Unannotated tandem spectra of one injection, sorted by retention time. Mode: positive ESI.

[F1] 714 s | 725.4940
409.2714 9
438.2892 9
496.3246 6
706.1530 7
725.4968 100

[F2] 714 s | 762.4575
706.1467 85
706.4857 100
706.8207 53
707.1501 29
707.4897 10
707.8105 4
708.1562 4

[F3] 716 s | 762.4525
706.1512 80
706.4841 100
706.8170 49
707.1504 32
707.4509 4
707.4940 16

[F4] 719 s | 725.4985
380.2471 4
389.2461 3
409.2708 3
467.3044 4
496.3266 3
496.8325 2
505.3403 3
563.3832 2
621.4174 3
725.4968 100

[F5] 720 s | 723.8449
117.0930 50
380.2457 58
409.2734 58
438.2903 72
438.7871 74
467.3085 100
525.3516 84
563.3812 71
621.4219 63
679.4651 75

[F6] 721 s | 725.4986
380.2475 3
389.2531 2
409.2657 4
438.2854 4
447.2937 3
496.3276 3
505.3326 3
621.4301 2
679.4684 2
725.4944 100

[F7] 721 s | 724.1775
380.2458 75
389.2545 54
409.2678 100
438.2891 73
447.2923 47
467.3219 89
467.8012 42
468.3133 42
554.3667 50
679.4643 64

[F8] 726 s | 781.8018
117.0935 3
337.1130 3
724.8281 3
725.4951 89
725.6602 3
725.8324 100
726.1652 63
726.4973 31
726.8351 13
727.1722 6

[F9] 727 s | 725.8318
117.0919 1
409.2671 2
409.7683 1
438.2920 2
447.2930 1
467.3038 2
467.8107 1
621.4161 2
679.4641 1
725.8309 100

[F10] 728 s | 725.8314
380.2440 1
409.2677 1
409.7698 1
438.2932 2
467.3092 1
496.3337 1
496.8335 1
554.3685 1
679.4676 1
725.8316 100

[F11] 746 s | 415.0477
105.0337 33
149.0597 100
150.0624 6
150.9836 11
195.0104 9
212.9856 13
230.9952 7
239.0004 19
265.0147 5
283.0269 26

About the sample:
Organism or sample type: Homo sapiens
Instrument: maXis
Preparation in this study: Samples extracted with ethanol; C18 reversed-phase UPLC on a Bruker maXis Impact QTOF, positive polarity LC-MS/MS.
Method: C18 RP-UPLC maXis Impact positive mode
Clinical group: healthy late preterm infant
Material: skin swab
